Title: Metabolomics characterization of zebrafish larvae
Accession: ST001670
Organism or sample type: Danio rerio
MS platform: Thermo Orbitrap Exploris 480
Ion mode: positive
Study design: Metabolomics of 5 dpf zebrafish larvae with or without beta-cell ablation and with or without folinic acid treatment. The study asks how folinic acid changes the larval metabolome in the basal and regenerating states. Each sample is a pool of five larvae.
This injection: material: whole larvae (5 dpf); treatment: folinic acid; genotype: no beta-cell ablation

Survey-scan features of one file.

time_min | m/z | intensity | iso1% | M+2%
7.58 | 496.015 | 4.3e5 | - | -
7.58 | 76.039 | 2.3e5 | - | -
7.58 | 156.042 | 2.0e5 | - | -
7.58 | 167.048 | 1.6e5 | - | -
7.58 | 197.090 | 8.1e4 | - | -
7.59 | 488.235 | 5.3e5 | 27 | -
7.59 | 144.102 | 2.2e5 | - | -
7.59 | 495.012 | 1.0e5 | - | -
7.60 | 86.060 | 6.3e5 | - | -
7.60 | 515.329 | 2.4e5 | - | -
7.60 | 649.022 | 1.9e5 | - | -
7.60 | 164.008 | 1.7e5 | - | -
7.60 | 243.109 | 1.4e5 | - | -
7.60 | 514.326 | 1.1e5 | - | -
7.60 | 195.122 | 9.2e4 | - | -
7.61 | 197.129 | 5.1e5 | - | -
7.61 | 283.046 | 2.8e5 | - | -
7.61 | 538.015 | 1.1e5 | - | -
7.61 | 129.066 | 8.3e4 | - | -
7.61 | 146.092 | 8.0e4 | - | -
7.61 | 476.247 | 7.7e4 | - | -
7.63 | 173.128 | 6.9e5 | 9 | -
7.63 | 147.076 | 6.4e5 | - | -
7.63 | 539.017 | 5.1e5 | - | -
7.63 | 246.111 | 4.3e5 | - | -
7.63 | 291.130 | 3.8e5 | - | -
7.63 | 231.170 | 2.9e5 | - | -
7.63 | 514.299 | 1.3e5 | - | -
7.63 | 534.173 | 1.3e5 | - | -
7.63 | 199.001 | 1.0e5 | - | -
7.63 | 419.189 | 8.7e4 | - | -
7.63 | 665.017 | 8.5e4 | - | -
7.63 | 237.013 | 7.7e4 | - | -
7.64 | 109.081 | 6.8e5 | - | -
7.64 | 228.143 | 4.4e5 | - | -
7.64 | 187.108 | 2.3e5 | - | -
7.64 | 82.052 | 1.9e5 | - | -
7.64 | 389.180 | 1.8e5 | - | -
7.64 | 227.139 | 1.3e5 | - | -
7.64 | 78.067 | 1.1e5 | - | -
7.64 | 425.044 | 1.0e5 | - | -
7.64 | 502.216 | 8.5e4 | - | -
7.64 | 405.198 | 7.9e4 | - | -
7.65 | 79.043 | 4.5e5 | - | -
7.65 | 74.060 | 4.1e5 | - | -
7.65 | 85.076 | 1.9e5 | - | -
7.65 | 152.071 | 1.5e5 | - | -
7.65 | 424.192 | 1.2e5 | - | -
7.65 | 104.075 | 1.2e5 | - | -
7.65 | 88.047 | 1.1e5 | - | -
7.65 | 115.086 | 9.4e4 | - | -
7.65 | 105.068 | 8.8e4 | - | -
7.65 | 407.166 | 8.7e4 | - | -
7.66 | 296.066 | 6.1e5 | 9 | -
7.66 | 515.213 | 5.7e5 | 18 | -
7.66 | 181.106 | 3.9e5 | - | -
7.66 | 166.102 | 3.3e5 | - | -
7.66 | 332.145 | 3.0e5 | 16 | -
7.66 | 189.123 | 2.0e5 | - | -
7.66 | 183.128 | 1.9e5 | - | -
7.66 | 125.000 | 1.9e5 | - | -
7.66 | 454.136 | 1.9e5 | - | -
7.66 | 104.107 | 1.9e5 | - | -
7.66 | 391.183 | 1.8e5 | - | -
7.66 | 385.220 | 1.6e5 | - | -
7.66 | 296.091 | 1.2e5 | - | -
7.66 | 270.110 | 1.0e5 | - | -
7.66 | 218.114 | 9.2e4 | - | -
7.66 | 459.146 | 8.9e4 | - | -
7.66 | 316.163 | 8.6e4 | - | -
7.66 | 217.155 | 8.1e4 | - | -
7.66 | 107.065 | 7.7e4 | - | -
7.67 | 102.055 | 5.3e5 | - | -
7.67 | 252.144 | 5.0e5 | - | -
7.67 | 166.115 | 4.7e5 | - | -
7.67 | 176.128 | 4.5e5 | - | -
7.67 | 147.067 | 2.7e5 | - | -
7.67 | 177.087 | 1.8e5 | - | -
7.67 | 199.144 | 1.7e5 | - | -
7.67 | 519.154 | 1.6e5 | - | -
7.67 | 294.145 | 1.3e5 | - | -
7.67 | 366.145 | 9.2e4 | - | -
7.68 | 520.157 | 7.4e5 | - | -
7.68 | 360.150 | 4.0e5 | 13 | -
7.68 | 261.102 | 1.8e5 | - | -
7.68 | 507.133 | 1.8e5 | - | -
7.68 | 305.134 | 1.7e5 | - | -
7.68 | 377.167 | 1.5e5 | - | -
7.68 | 198.124 | 9.0e4 | - | -
7.68 | 522.154 | 8.3e4 | - | -
7.69 | 441.176 | 5.0e5 | 17 | -
7.69 | 410.221 | 2.4e5 | - | -
7.69 | 275.081 | 2.4e5 | - | -
7.69 | 304.162 | 2.1e5 | - | -
7.69 | 89.055 | 1.7e5 | - | -
7.69 | 288.096 | 1.2e5 | - | -
7.69 | 365.105 | 1.1e5 | - | -
7.70 | 153.084 | 6.7e5 | - | -
7.70 | 148.074 | 5.9e5 | - | -
7.70 | 440.120 | 5.7e5 | - | -
7.70 | 169.058 | 4.8e5 | - | -
7.70 | 375.224 | 3.2e5 | 17 | -
7.70 | 242.115 | 2.6e5 | - | -
7.70 | 264.119 | 2.6e5 | - | -
7.70 | 163.133 | 1.8e5 | - | -
7.70 | 654.073 | 1.8e5 | - | -
7.70 | 153.090 | 1.5e5 | - | -
7.70 | 185.032 | 1.4e5 | - | -
7.70 | 226.050 | 1.3e5 | - | -
7.70 | 325.092 | 1.2e5 | - | -
7.70 | 366.214 | 1.2e5 | - | -
7.70 | 229.067 | 9.7e4 | - | -
7.70 | 439.117 | 9.5e4 | - | -
7.72 | 101.071 | 7.4e5 | 6 | -
7.72 | 81.045 | 6.5e5 | - | -
7.72 | 76.076 | 3.1e5 | - | -
7.72 | 185.071 | 1.9e5 | - | -
7.72 | 102.091 | 1.8e5 | - | -
7.72 | 135.060 | 1.6e5 | - | -
7.72 | 341.128 | 1.6e5 | - | -
7.72 | 362.133 | 1.4e5 | - | -
7.72 | 86.096 | 1.4e5 | - | -
7.72 | 190.119 | 1.4e5 | - | -
7.72 | 152.081 | 1.1e5 | - | -
7.72 | 193.155 | 9.1e4 | - | -
7.73 | 405.209 | 5.0e5 | 15 | -
7.73 | 222.029 | 4.7e5 | 8 | -
7.73 | 198.052 | 2.2e5 | - | -
7.73 | 399.129 | 1.7e5 | - | -
7.73 | 222.077 | 1.3e5 | - | -
7.73 | 125.000 | 8.4e4 | - | -
7.73 | 171.076 | 8.3e4 | - | -
7.73 | 131.047 | 7.6e4 | - | -
7.74 | 130.043 | 1.2e5 | - | -
7.74 | 238.045 | 1.2e5 | - | -
7.74 | 196.073 | 1.0e5 | - | -
7.75 | 213.124 | 5.3e5 | - | -
7.75 | 385.129 | 3.4e5 | 15 | -
7.75 | 256.150 | 2.9e5 | - | -
7.75 | 179.064 | 1.0e5 | - | -
7.75 | 171.113 | 8.6e4 | - | -
7.75 | 474.206 | 8.2e4 | - | -
7.75 | 255.147 | 7.6e4 | - | -
7.76 | 361.184 | 4.5e5 | 16 | -
7.76 | 258.145 | 3.2e5 | 16 | -
7.76 | 276.155 | 2.0e5 | - | -
7.76 | 418.230 | 1.7e5 | - | -
7.76 | 184.059 | 1.6e5 | - | -
7.76 | 204.098 | 1.4e5 | - | -
7.76 | 148.097 | 7.7e4 | - | -
7.77 | 88.039 | 5.1e5 | - | -
7.77 | 267.070 | 1.9e5 | - | -
7.77 | 82.053 | 1.7e5 | - | -
7.77 | 377.203 | 1.7e5 | - | -
7.77 | 110.057 | 1.7e5 | - | -
7.77 | 322.187 | 1.3e5 | - | -
7.77 | 327.112 | 1.3e5 | - | -
7.77 | 369.061 | 1.1e5 | - | -
7.77 | 120.102 | 9.0e4 | - | -
7.77 | 249.060 | 8.6e4 | - | -
7.77 | 150.076 | 8.6e4 | - | -
7.78 | 81.045 | 6.7e5 | 5 | -
7.78 | 87.055 | 4.4e5 | - | -
7.78 | 259.085 | 2.6e5 | - | -
7.78 | 185.114 | 2.0e5 | - | -
7.78 | 202.065 | 1.2e5 | - | -
7.78 | 586.320 | 9.4e4 | - | -
7.78 | 83.060 | 8.1e4 | - | -
7.78 | 200.049 | 7.8e4 | - | -
7.80 | 139.068 | 5.6e5 | - | -
7.80 | 168.077 | 4.7e5 | 11 | -
7.80 | 432.122 | 4.0e5 | 25 | -
7.80 | 389.215 | 3.9e5 | 20 | -
7.80 | 277.109 | 2.4e5 | - | -
7.80 | 262.051 | 2.4e5 | - | -
7.80 | 371.113 | 1.2e5 | - | -
7.81 | 192.123 | 3.3e5 | 11 | -
7.81 | 333.177 | 3.1e5 | 13 | -
7.81 | 441.155 | 2.3e5 | 27 | -
7.81 | 260.102 | 1.9e5 | - | -
7.81 | 285.176 | 1.5e5 | - | -
7.81 | 163.071 | 1.4e5 | - | -
7.82 | 242.135 | 6.2e5 | - | -
7.82 | 241.131 | 1.3e5 | - | -
7.82 | 116.034 | 1.0e5 | - | -
7.82 | 391.194 | 9.9e4 | - | -
7.83 | 124.087 | 3.5e5 | - | -
7.83 | 173.092 | 2.1e5 | - | -
7.83 | 253.130 | 1.8e5 | 15 | -
7.83 | 227.114 | 1.7e5 | - | -
7.83 | 403.230 | 7.8e4 | - | -
7.84 | 252.109 | 1.9e5 | - | -
7.84 | 386.113 | 1.7e5 | - | -
7.84 | 338.145 | 1.6e5 | 13 | -
7.84 | 282.156 | 1.6e5 | 15 | -
7.84 | 210.124 | 9.5e4 | - | -
7.84 | 74.071 | 8.8e4 | - | -
7.85 | 198.087 | 5.0e5 | - | -
7.85 | 264.119 | 4.8e5 | 11 | -
7.85 | 363.188 | 2.6e5 | 15 | -
